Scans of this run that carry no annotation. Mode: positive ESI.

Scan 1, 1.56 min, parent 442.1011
123.043 33
139.039 70
149.059 53
158.073 38
171.003 33
192.185 31
197.018 44
207.069 59
223.098 34
233.078 72
239.121 31
240.088 33
244.162 36
268.891 36
291.087 99
292.803 31
301.813 39
305.087 32
345.035 32
365.066 100
439.460 36
440.208 38

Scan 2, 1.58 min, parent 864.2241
123.043 3
139.038 12
165.056 4
167.060 3
194.078 3
215.129 3
271.010 3
273.077 4
291.087 36
292.093 6
293.058 4
415.465 3
423.127 18
439.164 3
444.144 3
445.109 100
446.123 5
447.116 4
477.546 4
479.080 7
479.111 4
653.149 3

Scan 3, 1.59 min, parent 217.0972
99.038 8
105.035 60
123.082 28
128.064 9
137.098 11
144.077 32
145.084 18
147.080 14
155.110 19
156.078 19
165.086 28
170.981 9
177.088 9
179.000 8
181.095 10
183.102 100
197.015 18
201.109 10
204.062 10
207.000 8
213.984 11
215.023 27

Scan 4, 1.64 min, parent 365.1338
105.035 2
111.843 2
143.002 2
163.027 2
182.054 2
190.775 2
212.067 2
245.081 2
249.124 2
265.066 3
267.051 3
286.222 2
289.061 2
292.234 2
303.103 2
307.114 2
318.095 2
320.127 2
321.112 2
337.961 2
363.134 2
365.135 100

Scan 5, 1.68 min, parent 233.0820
105.034 10
106.033 4
120.978 4
123.046 4
131.047 4
131.975 4
140.023 3
166.062 6
169.020 3
180.071 3
182.133 7
188.074 7
191.028 5
201.047 3
209.061 6
210.994 3
215.020 3
216.066 4
218.065 4
225.935 5
229.934 3
233.078 100

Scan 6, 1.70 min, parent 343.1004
105.034 17
106.037 5
129.101 4
146.991 4
151.043 4
163.075 100
164.080 16
181.051 30
183.040 3
197.013 4
199.058 7
212.992 3
229.100 4
229.163 4
263.091 4
273.073 3
301.074 4
301.133 7
322.086 3
325.214 3
341.102 5
341.161 4

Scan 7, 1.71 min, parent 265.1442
105.034 9
111.047 9
113.019 9
123.045 12
125.027 8
135.080 14
137.085 11
139.038 18
139.069 8
157.123 9
175.072 8
185.092 8
203.111 20
213.078 9
215.025 14
223.012 10
230.126 10
235.140 8
245.068 11
245.153 11
246.043 9
265.142 100

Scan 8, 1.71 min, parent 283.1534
84.082 5
125.066 6
127.076 6
143.104 5
145.050 5
173.164 7
178.943 5
198.072 6
214.108 4
230.089 5
233.066 5
236.097 5
241.026 4
242.957 5
247.088 5
249.037 5
263.097 5
264.072 5
265.140 8
265.249 6
267.077 5
283.150 100

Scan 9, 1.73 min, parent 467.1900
130.048 8
177.062 9
179.053 8
181.046 7
193.055 8
213.040 9
223.093 15
230.153 10
237.121 8
263.052 10
282.103 15
287.123 7
301.085 7
308.090 9
309.157 9
342.999 7
366.088 11
366.408 11
373.079 8
391.090 13
465.193 10
467.193 100

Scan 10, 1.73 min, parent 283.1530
84.079 10
85.070 9
100.991 8
105.033 9
131.051 6
149.134 8
150.131 8
155.068 7
157.063 8
164.078 7
166.081 8
174.042 7
197.125 7
215.022 6
225.088 7
233.068 6
247.053 7
251.106 7
265.077 7
265.138 7
270.070 7
283.153 100

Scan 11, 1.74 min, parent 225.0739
105.033 6
117.982 7
123.046 7
131.973 5
132.000 6
148.111 8
151.076 5
155.000 6
156.817 6
159.967 5
163.025 6
165.091 5
167.111 5
180.076 6
181.025 5
185.024 7
196.130 6
200.982 7
202.021 5
207.103 13
208.028 5
225.074 100

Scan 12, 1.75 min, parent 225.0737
81.071 10
87.042 8
95.054 11
97.101 10
105.035 10
108.085 7
115.977 8
151.073 9
164.991 7
166.057 12
168.051 9
168.091 9
185.027 11
191.071 11
193.049 10
199.042 9
202.966 9
207.092 8
208.131 9
215.014 12
220.956 9
225.073 100

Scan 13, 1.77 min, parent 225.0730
85.063 3
105.070 4
137.033 5
141.052 7
147.119 4
153.085 3
159.970 6
160.975 5
161.095 8
162.063 3
165.128 3
167.071 3
167.104 5
182.990 6
183.064 3
197.190 3
202.028 4
205.047 5
207.102 5
207.143 6
221.021 4
225.074 100

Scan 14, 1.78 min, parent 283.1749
85.083 6
89.059 100
90.064 16
105.032 7
131.060 7
133.085 39
134.093 11
150.032 7
166.189 6
167.052 7
172.083 7
177.110 25
191.078 8
195.124 8
201.070 6
211.093 6
225.213 6
239.152 7
247.134 7
269.077 14
272.091 6
275.086 6

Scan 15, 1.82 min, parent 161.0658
105.033 8
117.982 7
124.016 3
125.039 6
126.046 13
127.034 6
135.012 3
139.019 4
139.054 13
140.050 5
141.955 3
143.073 3
147.047 4
148.058 10
149.059 4
157.954 5
161.065 100

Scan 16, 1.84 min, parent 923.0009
175.989 4
245.937 5
247.934 17
250.913 5
319.931 6
321.927 10
339.941 3
341.935 4
433.940 5
451.951 5
453.950 11
454.934 4
543.951 5
545.952 7
565.963 18
566.949 4
657.975 5
677.976 38
678.975 5
789.989 54
790.994 6
923.013 100

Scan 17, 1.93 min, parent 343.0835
105.032 14
123.045 4
127.039 4
136.929 3
137.023 7
149.057 3
153.066 4
163.040 9
163.076 100
164.080 9
165.083 4
181.049 8
210.067 3
223.054 3
237.056 5
265.047 5
283.065 10
284.058 3
298.126 5
325.126 3
325.176 4
341.120 3

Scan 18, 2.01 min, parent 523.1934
121.067 2
209.077 21
243.052 3
337.031 3
337.105 100
338.107 24
339.111 4
339.139 4
339.174 2
435.151 2
507.495 4

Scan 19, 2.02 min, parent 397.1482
141.053 3
167.070 16
184.069 4
185.042 4
186.046 4
187.102 5
209.078 42
210.081 5
211.089 6
213.111 5
215.021 5
222.074 4
234.082 8
302.792 4
312.068 4
320.078 5
344.973 4
355.194 5
359.082 4
395.145 5
395.193 4
397.147 100

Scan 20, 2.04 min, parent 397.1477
125.912 13
138.052 10
149.059 12
152.881 13
162.129 9
167.071 42
185.082 19
200.073 10
200.779 13
209.074 14
213.107 9
234.090 13
239.113 9
258.061 10
268.064 10
270.993 10
304.072 11
319.080 11
327.116 10
344.071 14
353.092 13
397.150 100

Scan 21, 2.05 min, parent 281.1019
154.062 26
158.992 17
161.015 30
169.049 21
176.085 18
184.075 39
185.082 39
187.084 19
188.074 19
205.052 26
219.062 28
221.078 19
223.055 53
232.060 56
235.099 21
248.066 20
259.065 90
260.069 25
263.090 52
268.071 100
277.078 36
281.103 62

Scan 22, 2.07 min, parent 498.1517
85.028 4
115.037 5
133.046 4
153.055 14
154.062 4
185.082 100
186.085 11
197.085 6
209.081 18
211.052 4
227.090 15
251.124 10
267.122 6
281.100 12
283.118 4
299.114 10
317.124 8
329.102 5
347.137 7
373.136 4
490.797 4
498.151 34

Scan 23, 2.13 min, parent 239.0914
83.087 8
99.042 5
106.039 8
146.083 5
149.059 6
163.079 24
164.083 9
167.083 7
176.074 5
176.982 6
184.069 8
193.069 7
194.090 5
199.048 5
205.088 7
206.063 5
212.091 6
215.020 7
216.797 9
220.095 8
221.118 9
239.087 100

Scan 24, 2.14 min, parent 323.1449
115.066 26
121.099 30
136.999 45
167.067 39
177.056 33
193.097 49
197.015 32
220.108 28
237.060 27
245.049 27
251.082 28
251.716 32
257.002 32
265.251 37
273.056 36
285.134 39
299.075 46
305.132 61
307.088 28
311.076 32
319.033 34
321.175 100

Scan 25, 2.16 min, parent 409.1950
101.073 4
110.059 4
146.071 4
147.099 4
149.064 6
181.095 5
201.147 4
211.003 6
213.112 9
221.083 5
262.960 5
277.118 4
293.073 4
307.120 4
382.067 4
391.195 24
394.141 7
406.109 4
406.897 6
407.128 7
407.197 8
409.192 100

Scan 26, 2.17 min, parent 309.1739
86.059 5
96.044 5
123.080 5
147.118 9
167.915 5
170.986 5
179.067 7
184.085 5
188.110 5
190.922 5
213.090 5
220.152 5
232.101 5
237.090 8
255.165 5
268.259 6
297.118 6
306.125 5
307.086 8
307.116 13
307.162 13
309.176 100

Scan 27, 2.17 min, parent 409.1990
80.948 20
121.031 23
137.060 41
148.058 22
149.059 18
164.060 18
183.065 18
188.065 32
224.012 18
235.112 20
239.080 23
273.055 20
276.013 20
285.124 18
303.160 18
313.083 18
325.089 23
346.178 21
391.199 100
392.202 95
407.191 18
407.668 21

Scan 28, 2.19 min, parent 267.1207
123.048 5
149.061 6
152.113 5
155.070 5
161.036 5
170.123 6
172.118 5
179.117 6
182.081 6
187.098 5
194.065 5
197.081 6
204.038 5
205.120 5
215.029 8
244.064 5
248.977 6
249.120 8
251.097 6
259.110 5
261.060 6
267.121 100

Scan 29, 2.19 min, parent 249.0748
105.033 42
116.061 35
130.064 43
132.082 37
141.010 37
143.052 35
145.064 46
151.025 43
159.046 46
162.086 35
163.037 43
164.969 34
175.082 37
177.005 34
198.034 45
201.098 38
204.138 35
212.167 42
214.824 34
215.152 38
219.098 46
249.076 100

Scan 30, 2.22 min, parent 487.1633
159.119 3
191.087 2
209.079 50
210.081 7
227.050 2
257.111 2
279.074 2
300.998 3
301.074 100
302.076 19
303.073 5
304.070 4
304.112 2
313.216 2
319.075 5
328.134 2
336.163 3
342.105 2
413.113 2
454.127 2
485.217 3

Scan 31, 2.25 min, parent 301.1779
88.078 8
105.032 7
113.075 10
127.041 8
131.132 9
147.125 16
167.104 8
175.027 7
191.050 14
201.161 7
231.191 8
241.110 7
243.026 8
255.103 8
256.028 8
282.085 8
285.073 7
285.136 20
291.076 13
292.148 8
297.111 12
301.178 100

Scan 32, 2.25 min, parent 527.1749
224.993 4
257.068 3
267.118 4
267.147 5
273.053 4
274.179 4
281.128 3
283.116 19
283.149 5
284.121 4
329.084 11
332.131 4
337.106 9
338.104 4
339.140 4
341.194 4
369.093 4
465.167 7
467.150 6
479.206 4
525.203 3
527.176 100

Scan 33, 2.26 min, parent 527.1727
127.039 3
139.036 3
220.081 3
261.062 4
265.101 5
265.136 6
269.139 4
281.137 6
283.114 17
283.150 13
284.156 3
329.087 8
337.104 17
338.107 11
338.180 4
384.139 4
434.153 3
465.182 5
524.202 5
525.160 4
525.286 4
527.176 100

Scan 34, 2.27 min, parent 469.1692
120.079 9
137.061 13
139.036 9
149.031 8
154.947 8
179.008 8
179.070 15
202.108 7
209.080 12
211.097 8
217.047 11
225.086 8
259.085 10
261.030 7
283.122 11
283.150 10
305.130 9
396.159 8
439.162 14
448.166 9
467.189 12
469.168 100

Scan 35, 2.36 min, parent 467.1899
123.049 13
150.103 8
155.070 9
170.041 7
183.064 7
201.034 9
219.063 7
225.081 11
239.093 15
246.000 7
248.091 8
251.135 6
277.084 6
292.959 9
298.116 6
337.093 8
341.051 8
344.062 9
388.144 7
465.191 8
465.228 13
467.194 100

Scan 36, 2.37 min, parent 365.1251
89.107 25
137.058 30
158.130 26
167.033 90
168.043 37
181.061 40
182.123 24
187.076 26
197.011 25
207.061 100
243.092 23
267.156 29
277.149 26
290.096 27
310.169 23
314.086 46
319.133 43
319.167 25
337.222 23
339.122 27
347.065 22
363.168 35

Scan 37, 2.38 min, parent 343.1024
81.030 3
105.033 16
140.140 3
163.074 100
164.039 3
164.077 6
177.075 3
181.049 35
199.062 3
209.089 3
225.026 3
241.116 4
246.953 3
267.065 3
300.108 3
311.122 4
317.126 3
325.100 5
336.887 3
341.186 3
341.215 3
343.103 5

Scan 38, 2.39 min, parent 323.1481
107.085 6
109.066 10
127.073 7
136.076 6
149.067 7
166.116 6
169.002 6
173.103 6
179.069 8
181.057 6
198.054 10
215.046 6
228.086 6
257.037 7
259.027 8
263.135 6
275.109 12
299.196 7
305.126 8
321.145 15
321.181 10
323.145 100

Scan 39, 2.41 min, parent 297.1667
99.045 8
112.120 7
125.060 8
147.127 17
154.062 8
163.079 12
166.125 9
169.085 7
185.057 7
217.042 8
218.066 8
221.075 9
235.108 10
236.125 7
237.995 9
239.064 8
241.113 8
255.082 7
278.135 8
281.134 15
295.120 14
297.168 100

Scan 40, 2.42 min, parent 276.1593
98.060 7
99.041 7
123.080 7
127.040 4
131.125 4
149.013 3
157.107 5
171.049 5
179.090 4
185.036 4
185.070 3
191.084 4
198.085 4
218.084 3
219.086 5
235.080 4
237.094 4
263.071 3
265.087 10
266.095 5
268.140 6
276.159 100

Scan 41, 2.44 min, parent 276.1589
98.060 15
114.102 6
115.088 6
131.129 23
143.068 3
157.107 11
202.094 6
204.185 4
205.124 4
205.245 3
217.078 5
219.077 4
235.078 9
236.077 4
247.076 9
247.134 5
259.062 5
262.064 3
263.067 10
265.089 15
266.088 4
276.160 100

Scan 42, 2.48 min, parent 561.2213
195.035 4
213.042 9
231.054 28
249.065 42
250.066 3
251.069 3
337.104 3
387.133 100
388.136 19
389.134 4
405.143 8

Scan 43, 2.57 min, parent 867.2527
130.020 3
156.011 38
158.007 2
249.114 16
267.126 9
268.134 2
285.022 100
286.027 13
287.017 30
288.019 3
605.222 5
606.227 4

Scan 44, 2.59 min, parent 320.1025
98.981 30
142.968 32
144.018 28
155.028 30
164.067 41
167.073 91
181.084 41
182.078 46
188.032 33
204.078 30
215.155 28
219.086 33
249.113 97
250.121 37
279.036 30
283.270 31
290.115 35
304.153 32
318.073 32
318.135 32
318.167 35
320.100 100

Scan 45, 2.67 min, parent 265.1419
116.972 5
121.101 6
134.057 5
145.074 6
159.079 7
161.105 6
167.074 5
169.086 7
181.058 5
181.093 5
189.053 6
191.100 5
205.122 7
213.975 5
221.130 6
227.097 5
231.131 7
246.045 5
249.110 10
249.148 13
263.118 7
265.144 100

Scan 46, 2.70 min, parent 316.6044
83.049 2
105.035 10
110.976 3
133.027 2
149.060 100
150.063 9
151.041 4
157.064 3
165.009 3
167.070 8
181.049 5
189.007 3
189.090 3
239.074 3
249.113 8
279.137 2
283.038 2
305.096 19
306.102 2
314.099 7

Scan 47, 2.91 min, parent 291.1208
83.088 3
96.055 4
104.990 3
126.063 3
145.059 3
149.097 5
162.071 3
163.111 5
174.963 4
205.048 3
209.089 3
219.084 4
227.054 3
228.080 3
231.065 3
249.079 4
253.076 3
264.176 4
273.199 3
277.135 3
289.108 5
291.121 100

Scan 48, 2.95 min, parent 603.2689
209.050 3
227.059 11
245.070 30
246.074 3
263.080 44
264.082 4
281.091 3
415.164 100
416.168 20
417.168 4
433.176 8

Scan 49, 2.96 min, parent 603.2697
181.050 2
227.060 8
245.070 28
246.077 2
263.080 48
264.084 5
281.091 4
415.164 100
416.169 20
417.171 6
433.176 5

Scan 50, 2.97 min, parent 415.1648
145.067 7
149.057 6
167.071 7
171.035 11
189.043 10
205.082 7
209.050 6
211.168 7
226.104 6
227.059 21
229.106 6
233.080 8
245.071 49
263.039 7
263.081 100
264.087 9
273.075 9
283.107 6
329.158 7
337.120 6
413.183 7
415.162 71

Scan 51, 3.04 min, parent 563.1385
127.040 10
133.062 11
160.089 24
181.048 23
203.066 13
251.129 18
283.151 34
303.079 12
307.145 12
320.157 10
321.177 10
337.109 23
351.212 11
365.087 23
365.141 19
366.139 10
434.152 11
475.128 10
527.148 10
529.316 10
561.264 15
563.142 100

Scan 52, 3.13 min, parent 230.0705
77.037 2
95.049 3
105.033 66
106.037 5
116.999 1
145.017 3
149.059 21
150.064 15
160.993 5
163.028 5
179.000 12
180.010 2
181.038 10
197.012 21
198.016 3
207.053 4
212.101 3
215.023 47
216.029 4
217.029 2
225.067 7
230.070 100

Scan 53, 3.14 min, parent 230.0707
77.038 2
105.033 60
106.036 4
119.093 2
131.088 2
145.015 3
149.059 17
150.062 15
160.993 3
163.009 3
163.029 5
179.005 8
181.038 3
197.011 20
197.069 2
211.130 2
212.095 4
215.023 45
216.024 6
217.028 2
225.065 11
230.070 100

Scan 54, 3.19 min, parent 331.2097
123.085 2
148.988 2
149.060 100
150.065 4
151.039 3
181.045 3
217.098 2
225.115 3
255.091 2
276.835 2
283.111 3
295.146 4
312.197 2
315.137 2
317.105 2
329.149 4
329.196 6
331.208 67

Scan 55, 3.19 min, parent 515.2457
85.030 11
133.105 21
151.035 11
191.143 100
192.102 10
203.105 9
205.087 10
209.158 34
221.113 9
234.081 12
245.116 10
267.123 16
269.104 13
271.090 12
272.086 10
293.097 9
305.105 13
305.138 75
306.144 20
477.206 15
513.199 14
513.260 36

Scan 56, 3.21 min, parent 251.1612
93.069 6
105.036 4
129.040 8
131.107 3
137.092 5
139.035 4
149.097 8
161.099 5
167.070 4
173.007 5
175.111 8
177.133 8
195.097 4
196.060 4
206.085 4
217.073 4
219.073 6
234.092 4
241.125 7
247.082 4
248.057 5
251.161 100

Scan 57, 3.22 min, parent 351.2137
85.059 2
96.077 2
121.068 2
123.044 2
191.068 2
235.094 3
249.113 2
263.116 2
274.047 3
293.133 3
307.159 2
315.199 2
319.166 2
321.121 2
333.172 2
333.208 2
333.305 2
334.202 5
349.115 2
349.161 11
349.206 3
351.215 100

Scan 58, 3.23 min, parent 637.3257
211.118 5
221.074 4
269.129 4
271.142 8
285.160 19
299.180 5
321.169 13
323.145 18
324.139 4
330.115 4
337.101 6
343.166 67
344.171 100
345.177 29
365.144 4
469.257 17
470.262 9
512.247 7
544.239 4
633.839 25
634.347 6
637.326 99

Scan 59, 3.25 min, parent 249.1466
105.034 9
119.088 4
121.104 5
123.123 5
143.069 4
149.056 4
151.073 3
170.896 3
179.109 3
186.090 4
187.065 4
191.064 4
200.037 5
206.012 5
207.114 4
212.090 4
218.069 4
221.073 4
223.109 3
227.058 4
230.809 4
249.145 100

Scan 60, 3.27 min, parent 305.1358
108.043 7
121.063 4
125.064 3
129.010 3
150.069 4
163.079 5
172.110 4
187.070 4
191.105 4
194.083 4
201.139 4
215.027 3
228.105 11
229.130 4
239.292 3
255.120 4
256.143 5
259.093 3
260.188 4
285.126 14
296.151 4
305.139 100

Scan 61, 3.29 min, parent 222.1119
85.030 6
128.060 6
132.024 6
133.089 5
137.060 7
137.079 6
138.066 5
145.108 6
149.132 8
150.094 11
158.091 7
160.207 8
162.064 8
162.101 6
163.029 8
176.108 11
179.046 6
180.058 7
187.022 6
197.011 6
206.078 6
222.112 100

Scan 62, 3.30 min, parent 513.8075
89.060 65
126.089 32
133.084 90
135.116 45
137.093 28
164.079 33
177.111 50
188.105 50
193.160 43
211.171 100
221.135 36
232.133 64
233.072 31
254.154 34
263.104 28
299.143 31
305.139 34
319.129 32
414.335 28
503.287 38
505.298 50
511.208 52

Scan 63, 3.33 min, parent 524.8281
89.061 100
133.088 42
139.076 25
166.090 27
177.113 57
181.050 18
181.101 17
188.104 28
199.121 18
207.036 17
210.114 28
221.142 20
243.154 18
257.144 17
287.141 17
494.307 15
522.272 16
523.178 18
523.242 25
523.269 35
523.321 15
524.832 16

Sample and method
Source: Homo sapiens
Instrument: maXis
Preparation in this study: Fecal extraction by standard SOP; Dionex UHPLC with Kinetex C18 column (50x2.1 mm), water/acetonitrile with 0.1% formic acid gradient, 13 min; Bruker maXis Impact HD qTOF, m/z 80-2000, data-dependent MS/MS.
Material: feces
Project: Danone fermentation study
